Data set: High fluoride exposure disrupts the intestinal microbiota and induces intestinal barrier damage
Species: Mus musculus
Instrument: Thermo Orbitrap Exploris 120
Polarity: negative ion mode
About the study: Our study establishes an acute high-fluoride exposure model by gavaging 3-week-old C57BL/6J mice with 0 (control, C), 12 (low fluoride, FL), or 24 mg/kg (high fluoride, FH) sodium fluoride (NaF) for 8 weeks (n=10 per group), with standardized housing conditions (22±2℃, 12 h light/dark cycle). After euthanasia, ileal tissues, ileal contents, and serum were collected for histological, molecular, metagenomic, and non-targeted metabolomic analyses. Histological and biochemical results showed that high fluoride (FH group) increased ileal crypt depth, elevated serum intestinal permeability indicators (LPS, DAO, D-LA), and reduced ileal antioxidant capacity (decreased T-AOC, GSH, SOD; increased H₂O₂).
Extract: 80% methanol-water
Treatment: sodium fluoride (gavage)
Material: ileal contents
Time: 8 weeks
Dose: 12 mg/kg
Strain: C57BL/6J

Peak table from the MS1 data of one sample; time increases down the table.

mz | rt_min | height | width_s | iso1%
932.585 | 4.91 | 1.2e6 | 3 | -
906.575 | 4.91 | 1.0e6 | 2 | 56
499.751 | 4.91 | 6.7e5 | 3 | 49
891.558 | 4.91 | 6.3e5 | 3 | 45
915.491 | 4.91 | 6.3e5 | 2 | 87
933.495 | 4.91 | 5.2e5 | 1 | 72
113.322 | 4.91 | 4.2e5 | 2 | -
241.056 | 4.91 | 4.1e5 | 3 | -
90.618 | 4.91 | 4.0e5 | 2 | -
505.210 | 4.91 | 4.0e5 | 2 | -
497.311 | 4.91 | 3.8e5 | 3 | -
607.129 | 4.92 | 2.1e6 | 2 | 47
470.275 | 4.92 | 1.8e6 | 3 | 26
955.488 | 4.92 | 1.8e6 | 3 | 63
704.903 | 4.92 | 1.5e6 | 2 | 54
837.548 | 4.92 | 1.5e6 | 2 | 62
492.762 | 4.92 | 1.2e6 | 2 | 45
917.492 | 4.92 | 8.4e5 | 2 | 44
523.221 | 4.92 | 5.8e5 | 3 | 45
423.184 | 4.92 | 4.2e5 | 13 | -
240.059 | 4.92 | 3.7e5 | 2 | -
285.064 | 4.92 | 3.6e5 | 2 | -
413.217 | 4.92 | 3.4e5 | 2 | -
873.596 | 4.92 | 1.5e6 | 3 | 57
311.222 | 4.92 | 1.1e6 | 3 | -
909.485 | 4.92 | 1.0e6 | 3 | 66
536.300 | 4.92 | 8.2e5 | 4 | 42
476.270 | 4.92 | 7.8e5 | 3 | -
555.210 | 4.93 | 1.6e6 | 3 | 30
793.435 | 4.93 | 1.1e6 | 3 | 48
933.589 | 4.93 | 6.5e5 | 3 | 32
448.306 | 4.93 | 5.6e5 | 3 | -
565.248 | 4.93 | 5.4e5 | 2 | -
547.198 | 4.93 | 5.0e5 | 3 | 55
495.296 | 4.93 | 4.5e5 | 3 | -
583.197 | 4.93 | 6.0e5 | 21 | 50
721.428 | 4.93 | 3.7e5 | 5 | -
433.317 | 4.94 | 2.7e6 | 2 | 24
511.326 | 4.94 | 4.8e5 | 3 | -
177.092 | 4.95 | 7.4e5 | 3 | -
347.207 | 4.95 | 1.0e6 | 2 | 19
645.327 | 4.95 | 9.5e5 | 3 | 38
623.342 | 4.95 | 5.9e5 | 3 | -
301.147 | 4.95 | 3.9e5 | 9 | -
512.304 | 4.96 | 3.4e5 | 7 | -
479.265 | 4.96 | 4.2e5 | 6 | -
457.317 | 4.97 | 8.1e5 | 2 | 28
525.271 | 4.97 | 1.4e6 | 2 | 33
116.932 | 4.97 | 4.5e5 | 2 | -
596.361 | 4.98 | 8.2e5 | 3 | 37
427.142 | 4.98 | 5.0e5 | 3 | 32
409.236 | 4.98 | 3.6e5 | 55 | -
425.301 | 4.98 | 3.4e5 | 2 | -
632.299 | 4.98 | 4.6e5 | 2 | 29
511.304 | 4.98 | 3.9e5 | 17 | -
593.368 | 5.00 | 1.3e6 | 4 | 40
484.275 | 5.00 | 1.3e6 | 26 | -
495.332 | 5.00 | 5.9e5 | 3 | 35
409.317 | 5.00 | 5.7e5 | 3 | 27
609.363 | 5.00 | 3.9e5 | 9 | -
217.853 | 5.00 | 1.2e6 | 62 | -
625.358 | 5.00 | 7.6e5 | 3 | 40
763.426 | 5.00 | 5.9e5 | 3 | 47
218.852 | 5.00 | 5.7e5 | 11 | -
362.290 | 5.02 | 8.9e5 | 2 | 23
595.384 | 5.02 | 8.5e5 | 3 | -
456.241 | 5.02 | 4.1e5 | 4 | 22
505.316 | 5.02 | 7.2e5 | 3 | 30
597.394 | 5.02 | 3.8e5 | 27 | -
349.214 | 5.03 | 2.1e6 | 2 | 18
520.363 | 5.03 | 1.2e6 | 2 | 33
214.859 | 5.03 | 6.0e5 | 57 | -
633.400 | 5.03 | 1.3e6 | 3 | 43
160.935 | 5.03 | 7.1e5 | 25 | -
283.067 | 5.03 | 6.1e5 | 8 | -
401.164 | 5.03 | 5.0e5 | 7 | -
279.614 | 5.04 | 3.7e5 | 29 | -
503.321 | 5.04 | 3.5e5 | 2 | 31
115.920 | 5.04 | 2.4e6 | 3 | -
371.207 | 5.04 | 1.2e6 | 3 | 18
412.306 | 5.04 | 3.6e5 | 2 | -
771.416 | 5.04 | 3.5e5 | 2 | 55
293.178 | 5.05 | 2.5e6 | 25 | 18
568.361 | 5.05 | 1.1e6 | 50 | -
377.232 | 5.05 | 8.8e5 | 3 | 31
101.934 | 5.05 | 2.0e6 | 18 | -
545.314 | 5.05 | 1.5e6 | 5 | -
631.348 | 5.06 | 2.5e6 | 4 | 40
407.327 | 5.06 | 2.3e6 | 2 | 28
599.231 | 5.06 | 5.7e5 | 3 | 48
611.379 | 5.06 | 5.0e5 | 3 | 43
493.316 | 5.06 | 4.7e5 | 2 | 35
416.291 | 5.07 | 1.7e6 | 2 | 21
447.311 | 5.07 | 5.2e5 | 3 | 34
529.283 | 5.07 | 2.3e6 | 8 | 32
192.928 | 5.07 | 1.1e6 | 34 | -
429.178 | 5.08 | 1.2e6 | 23 | -
546.318 | 5.08 | 6.1e5 | 6 | -
492.344 | 5.08 | 5.1e5 | 42 | -
431.327 | 5.08 | 4.6e5 | 2 | -
649.358 | 5.08 | 3.4e5 | 3 | 40
115.920 | 5.08 | 3.0e6 | 3 | -
639.374 | 5.08 | 5.6e5 | 2 | 44
137.892 | 5.08 | 5.2e5 | 20 | -
464.291 | 5.08 | 4.3e5 | 3 | -
629.332 | 5.09 | 2.6e6 | 3 | 36
118.927 | 5.09 | 1.1e6 | 19 | -
489.321 | 5.09 | 4.2e5 | 3 | 31
433.259 | 5.09 | 3.6e5 | 3 | -
553.269 | 5.09 | 1.0e6 | 2 | 40
513.088 | 5.09 | 9.5e5 | 2 | 35
474.079 | 5.09 | 7.7e5 | 3 | -
481.338 | 5.09 | 7.2e5 | 2 | -
457.170 | 5.09 | 5.1e5 | 2 | 35
779.548 | 5.09 | 4.5e5 | 3 | 47
627.483 | 5.10 | 2.7e6 | 2 | 56
749.578 | 5.10 | 2.0e6 | 2 | 51
381.224 | 5.10 | 1.7e6 | 3 | 23
461.168 | 5.10 | 1.6e6 | 3 | 21
453.739 | 5.10 | 1.3e6 | 2 | 43
471.310 | 5.10 | 1.1e6 | 2 | 30
605.332 | 5.10 | 5.8e5 | 3 | 38
440.290 | 5.10 | 5.5e5 | 1 | 36
411.167 | 5.10 | 5.0e5 | 2 | -
376.233 | 5.10 | 4.9e5 | 3 | -
535.258 | 5.10 | 4.0e5 | 2 | 46
729.408 | 5.10 | 3.9e5 | 2 | 34
483.333 | 5.10 | 1.7e6 | 2 | 35
432.137 | 5.10 | 1.3e6 | 3 | 31
476.076 | 5.10 | 6.2e5 | 3 | 27
383.177 | 5.10 | 5.7e5 | 16 | -
396.160 | 5.10 | 4.7e5 | 3 | 24
623.379 | 5.10 | 4.2e5 | 3 | 47
438.102 | 5.10 | 3.9e5 | 2 | -
451.140 | 5.10 | 3.3e5 | 2 | -
635.379 | 5.11 | 1.1e6 | 3 | 34
359.224 | 5.11 | 1.0e6 | 3 | 28
384.220 | 5.11 | 5.7e5 | 2 | -
917.473 | 5.11 | 5.7e5 | 3 | 54
411.148 | 5.11 | 5.3e5 | 4 | -
118.927 | 5.11 | 1.2e6 | 68 | -
347.198 | 5.11 | 8.0e5 | 4 | 19
293.211 | 5.11 | 7.0e5 | 3 | 29
359.207 | 5.12 | 1.3e6 | 3 | 20
481.280 | 5.12 | 5.1e5 | 10 | -
699.467 | 5.12 | 5.4e5 | 2 | 44
411.202 | 5.12 | 5.1e5 | 4 | -
398.200 | 5.12 | 4.7e5 | 11 | -
101.934 | 5.13 | 2.6e6 | 8 | -
384.274 | 5.13 | 5.0e5 | 3 | 33
771.452 | 5.13 | 1.6e6 | 2 | 49
448.218 | 5.13 | 1.0e6 | 2 | 29
623.342 | 5.13 | 7.7e5 | 3 | 41
483.153 | 5.13 | 5.1e5 | 2 | -
468.145 | 5.13 | 3.5e5 | 3 | -
525.140 | 5.13 | 3.4e5 | 2 | 54
421.199 | 5.14 | 1.8e6 | 3 | 24
465.321 | 5.14 | 1.3e6 | 2 | -
591.353 | 5.14 | 9.2e5 | 3 | 38
503.158 | 5.14 | 8.3e5 | 3 | 33
489.731 | 5.14 | 7.9e5 | 3 | 53
493.316 | 5.14 | 7.5e5 | 3 | 35
503.321 | 5.14 | 6.0e5 | 4 | 39
533.153 | 5.14 | 4.7e5 | 2 | -
453.210 | 5.14 | 1.1e6 | 3 | 26
437.290 | 5.14 | 9.2e5 | 2 | 24
511.273 | 5.14 | 7.5e5 | 9 | -
447.311 | 5.14 | 5.8e5 | 3 | -
539.285 | 5.14 | 5.2e5 | 2 | -
551.286 | 5.14 | 4.7e5 | 3 | -
335.222 | 5.14 | 4.6e5 | 3 | -
391.284 | 5.14 | 4.3e5 | 2 | -
281.248 | 5.15 | 1.3e6 | 21 | -
637.358 | 5.15 | 3.7e5 | 3 | -
645.493 | 5.15 | 1.4e6 | 3 | 46
309.206 | 5.16 | 2.1e6 | 4 | 22
637.394 | 5.16 | 5.7e5 | 4 | 41
327.253 | 5.16 | 3.5e5 | 15 | -
397.222 | 5.16 | 9.9e5 | 3 | 23
563.231 | 5.16 | 1.5e6 | 3 | 44
480.278 | 5.16 | 1.5e6 | 10 | -
524.232 | 5.16 | 1.2e6 | 7 | 27
379.178 | 5.16 | 7.7e5 | 13 | -
575.285 | 5.16 | 7.1e5 | 4 | 32
328.161 | 5.16 | 4.6e5 | 14 | 42
531.295 | 5.16 | 4.3e5 | 3 | 35
647.428 | 5.16 | 3.8e5 | 10 | -
509.311 | 5.17 | 8.6e5 | 3 | 33
581.332 | 5.17 | 3.9e5 | 3 | -
569.364 | 5.17 | 3.7e5 | 36 | -
207.836 | 5.18 | 8.8e5 | 17 | -
277.770 | 5.18 | 8.5e5 | 21 | -
426.322 | 5.18 | 1.5e6 | 2 | 27
445.295 | 5.18 | 8.3e5 | 3 | 31
227.107 | 5.18 | 7.0e5 | 3 | 22
526.247 | 5.18 | 5.8e5 | 2 | 22
194.924 | 5.18 | 4.6e5 | 19 | -
241.793 | 5.18 | 4.6e5 | 12 | -
460.306 | 5.19 | 2.4e6 | 3 | 31
595.384 | 5.19 | 1.4e6 | 3 | -
596.391 | 5.19 | 1.2e6 | 17 | -
205.839 | 5.19 | 9.1e5 | 17 | -
199.851 | 5.19 | 8.5e5 | 49 | -
560.231 | 5.19 | 8.0e5 | 2 | 37
681.421 | 5.19 | 7.7e5 | 2 | 42
583.348 | 5.19 | 5.5e5 | 4 | 38
116.923 | 5.19 | 3.8e5 | 5 | -
411.333 | 5.19 | 1.4e6 | 2 | 29
492.180 | 5.19 | 5.9e5 | 2 | 35
420.249 | 5.19 | 4.7e5 | 2 | 34
116.932 | 5.19 | 4.7e5 | 2 | -
445.089 | 5.20 | 5.6e5 | 16 | -
403.146 | 5.20 | 5.0e5 | 14 | -
479.337 | 5.20 | 4.7e5 | 3 | 42
345.210 | 5.20 | 4.3e5 | 2 | -
461.349 | 5.21 | 1.1e6 | 2 | 31
442.089 | 5.22 | 2.4e6 | 17 | 23
349.200 | 5.22 | 3.4e5 | 3 | -
413.218 | 5.22 | 5.3e5 | 3 | -
325.201 | 5.22 | 3.7e5 | 4 | -
731.273 | 5.22 | 3.6e5 | 2 | 50
351.217 | 5.23 | 4.1e5 | 3 | -
174.864 | 5.23 | 3.4e5 | 21 | -
283.191 | 5.23 | 1.2e6 | 2 | 20
917.473 | 5.23 | 8.1e5 | 3 | 53
513.289 | 5.23 | 7.0e5 | 9 | -
335.222 | 5.23 | 5.4e5 | 3 | -
398.290 | 5.23 | 3.9e5 | 2 | -
619.348 | 5.24 | 2.1e6 | 3 | 36
653.390 | 5.24 | 6.9e5 | 2 | 42
409.343 | 5.24 | 6.0e5 | 2 | 28
660.166 | 5.24 | 3.7e5 | 5 | 45
404.327 | 5.24 | 4.0e5 | 3 | -
325.184 | 5.24 | 1.2e6 | 34 | -
239.128 | 5.24 | 1.1e6 | 3 | 17
407.327 | 5.24 | 1.1e6 | 2 | 25
446.083 | 5.24 | 7.2e5 | 12 | -
384.274 | 5.24 | 5.5e5 | 4 | 22
482.294 | 5.25 | 2.1e6 | 10 | 28
646.426 | 5.25 | 7.0e5 | 14 | -
431.173 | 5.25 | 5.0e5 | 21 | -
475.327 | 5.25 | 3.7e5 | 3 | -
353.232 | 5.25 | 3.6e5 | 3 | -
538.317 | 5.25 | 1.6e6 | 21 | -
112.985 | 5.25 | 1.3e6 | 49 | -
349.214 | 5.25 | 9.7e5 | 4 | 23
413.163 | 5.25 | 5.3e5 | 4 | -
418.306 | 5.25 | 4.8e5 | 2 | -
361.222 | 5.27 | 1.8e6 | 3 | 18
333.206 | 5.27 | 8.1e5 | 10 | -
639.374 | 5.27 | 5.8e5 | 3 | 42
485.327 | 5.27 | 5.1e5 | 2 | 37
555.284 | 5.27 | 4.0e5 | 2 | 34
473.326 | 5.27 | 4.0e5 | 1 | -
458.287 | 5.28 | 8.9e5 | 3 | 29
663.338 | 5.28 | 7.1e5 | 2 | 37
531.332 | 5.28 | 5.2e5 | 3 | 40
115.920 | 5.28 | 2.6e6 | 4 | -
194.082 | 5.28 | 2.1e6 | 3 | 11
622.407 | 5.28 | 4.0e5 | 20 | -
609.364 | 5.29 | 3.4e5 | 3 | 33
354.264 | 5.29 | 1.0e6 | 3 | 24
399.238 | 5.29 | 4.2e5 | 3 | 31
509.288 | 5.30 | 1.3e6 | 38 | -
561.306 | 5.30 | 1.0e6 | 3 | 36
583.348 | 5.30 | 6.6e5 | 2 | 35
785.431 | 5.30 | 4.5e5 | 3 | 39
100.937 | 5.30 | 4.4e5 | 3 | -
639.410 | 5.31 | 2.0e6 | 2 | 34
553.301 | 5.31 | 1.7e6 | 2 | 35
468.333 | 5.31 | 4.0e5 | 1 | -
537.306 | 5.32 | 1.2e6 | 3 | -
345.210 | 5.32 | 5.6e5 | 3 | 27
619.384 | 5.32 | 3.9e5 | 2 | 36
641.462 | 5.32 | 3.8e5 | 8 | 44
460.306 | 5.32 | 1.9e6 | 2 | 30
266.103 | 5.33 | 5.2e5 | 2 | -
300.124 | 5.33 | 1.0e6 | 2 | 20
316.191 | 5.33 | 6.8e5 | 2 | 17
607.348 | 5.33 | 5.5e5 | 3 | 35
361.237 | 5.34 | 8.0e5 | 2 | -
347.198 | 5.34 | 1.1e6 | 2 | 18
181.071 | 5.34 | 4.1e5 | 86 | -
411.147 | 5.35 | 7.7e5 | 3 | 28
379.209 | 5.35 | 3.3e5 | 2 | -
411.238 | 5.35 | 5.3e5 | 3 | -
307.191 | 5.35 | 4.0e5 | 3 | -
115.920 | 5.36 | 2.5e6 | 5 | -
383.328 | 5.36 | 7.3e5 | 2 | 23
313.228 | 5.36 | 3.8e5 | 3 | -
101.934 | 5.36 | 2.4e6 | 3 | -
445.295 | 5.36 | 3.8e5 | 2 | 31
498.190 | 5.38 | 1.4e6 | 3 | 36
633.364 | 5.38 | 7.4e5 | 3 | 34
279.160 | 5.38 | 1.2e6 | 4 | 22
371.065 | 5.39 | 3.7e5 | 2 | 32
434.241 | 5.39 | 3.5e5 | 3 | -
578.326 | 5.39 | 1.4e6 | 2 | 39
400.215 | 5.39 | 8.3e5 | 13 | -
492.278 | 5.39 | 6.9e5 | 11 | -
491.227 | 5.39 | 4.3e5 | 2 | 32
476.278 | 5.40 | 1.0e6 | 3 | 27
639.411 | 5.40 | 9.3e5 | 3 | 32
249.149 | 5.40 | 6.5e5 | 2 | 19
587.252 | 5.40 | 4.3e5 | 2 | 35
410.176 | 5.40 | 8.5e5 | 16 | 30
515.305 | 5.41 | 2.3e6 | 12 | -
339.165 | 5.41 | 1.1e6 | 2 | 20
623.415 | 5.41 | 4.9e5 | 3 | 40
315.253 | 5.41 | 5.6e5 | 3 | 22
564.330 | 5.42 | 1.6e6 | 3 | 28
444.332 | 5.42 | 4.4e5 | 2 | 36
447.311 | 5.42 | 4.0e5 | 3 | -
297.207 | 5.42 | 3.7e5 | 2 | -
516.307 | 5.42 | 7.5e5 | 12 | 20
442.291 | 5.42 | 4.4e5 | 3 | 28
285.207 | 5.43 | 2.2e6 | 2 | 17
309.206 | 5.43 | 2.2e6 | 3 | 19
629.332 | 5.43 | 2.1e6 | 3 | 38
477.303 | 5.43 | 3.3e5 | 40 | -
723.380 | 5.44 | 1.4e6 | 2 | 36
474.262 | 5.44 | 8.3e5 | 8 | -
391.284 | 5.44 | 5.8e5 | 2 | 26
524.278 | 5.44 | 4.5e5 | 3 | 26
595.384 | 5.45 | 6.3e5 | 3 | -
335.222 | 5.45 | 2.9e6 | 6 | 21
477.249 | 5.45 | 5.1e5 | 3 | 27
409.343 | 5.45 | 3.5e5 | 2 | 25
419.256 | 5.45 | 3.5e5 | 52 | -
365.269 | 5.46 | 6.7e5 | 2 | 22
635.414 | 5.46 | 4.3e5 | 2 | 32
612.330 | 5.47 | 3.9e5 | 2 | 31
539.322 | 5.47 | 2.2e6 | 3 | -
633.364 | 5.47 | 2.0e6 | 3 | 39
609.364 | 5.48 | 2.5e6 | 3 | 35
383.352 | 5.48 | 1.4e6 | 45 | -
579.316 | 5.48 | 5.3e5 | 4 | 40
371.254 | 5.49 | 1.9e6 | 2 | 23
315.253 | 5.50 | 2.9e6 | 2 | 20
101.934 | 5.50 | 2.5e6 | 5 | -
636.260 | 5.50 | 4.8e5 | 3 | 35
471.179 | 5.50 | 4.6e5 | 3 | 38
567.316 | 5.50 | 3.8e5 | 2 | 31
787.395 | 5.50 | 3.7e5 | 4 | 51
594.286 | 5.50 | 1.4e6 | 27 | -
496.367 | 5.50 | 8.7e5 | 20 | -
677.299 | 5.51 | 8.7e5 | 3 | 46
591.353 | 5.52 | 1.4e6 | 3 | 34
427.261 | 5.52 | 4.2e5 | 3 | 30
272.092 | 5.52 | 3.5e5 | 2 | -
101.934 | 5.52 | 2.7e6 | 3 | -
313.078 | 5.52 | 5.1e5 | 2 | 24
409.131 | 5.52 | 4.6e5 | 4 | 33
551.322 | 5.52 | 4.1e5 | 3 | 47
405.275 | 5.53 | 9.0e5 | 2 | 29
345.183 | 5.53 | 4.8e5 | 2 | -
392.262 | 5.53 | 4.8e5 | 4 | 25
365.269 | 5.54 | 6.2e5 | 2 | 27
271.064 | 5.54 | 4.7e5 | 2 | -
300.066 | 5.54 | 3.9e5 | 2 | -
429.275 | 5.55 | 3.7e5 | 2 | -
391.259 | 5.55 | 8.6e5 | 2 | -
295.140 | 5.55 | 6.1e5 | 2 | -
595.288 | 5.55 | 5.8e5 | 22 | -
284.222 | 5.55 | 3.8e5 | 3 | -
653.389 | 5.55 | 3.4e5 | 3 | 42
318.206 | 5.56 | 1.3e6 | 2 | 19
452.277 | 5.56 | 1.2e6 | 3 | -
449.254 | 5.56 | 4.1e5 | 2 | -
317.212 | 5.56 | 1.5e6 | 10 | -
337.238 | 5.56 | 7.8e5 | 8 | -
615.316 | 5.57 | 5.7e5 | 3 | 41
593.368 | 5.57 | 1.4e6 | 3 | 37
609.392 | 5.57 | 3.3e5 | 12 | -
415.259 | 5.58 | 3.5e5 | 2 | 27
100.937 | 5.59 | 3.9e5 | 8 | -
612.260 | 5.59 | 3.8e5 | 3 | 42
277.144 | 5.59 | 3.6e5 | 2 | -
619.385 | 5.59 | 3.4e5 | 3 | 44
649.343 | 5.59 | 1.0e6 | 2 | 30
384.355 | 5.59 | 4.2e5 | 43 | -
619.420 | 5.60 | 7.9e5 | 12 | -
389.254 | 5.60 | 4.6e5 | 3 | 24
411.147 | 5.60 | 1.2e6 | 2 | 28
333.204 | 5.60 | 7.1e5 | 2 | 20
430.121 | 5.60 | 4.7e5 | 2 | 30
418.295 | 5.61 | 9.2e5 | 2 | 30
611.379 | 5.61 | 7.9e5 | 4 | 39
394.144 | 5.61 | 3.9e5 | 2 | -
101.934 | 5.61 | 2.7e6 | 4 | -
98.939 | 5.61 | 1.3e6 | 45 | -
371.152 | 5.61 | 7.6e5 | 3 | 27
428.283 | 5.61 | 6.3e5 | 2 | 26
623.379 | 5.62 | 1.3e6 | 2 | 35
699.380 | 5.62 | 8.3e5 | 3 | 37
341.305 | 5.62 | 6.9e5 | 18 | -
595.384 | 5.62 | 6.4e5 | 3 | -
458.290 | 5.62 | 5.3e5 | 2 | 42
439.269 | 5.62 | 3.9e5 | 2 | 27
341.244 | 5.63 | 1.4e6 | 2 | 19
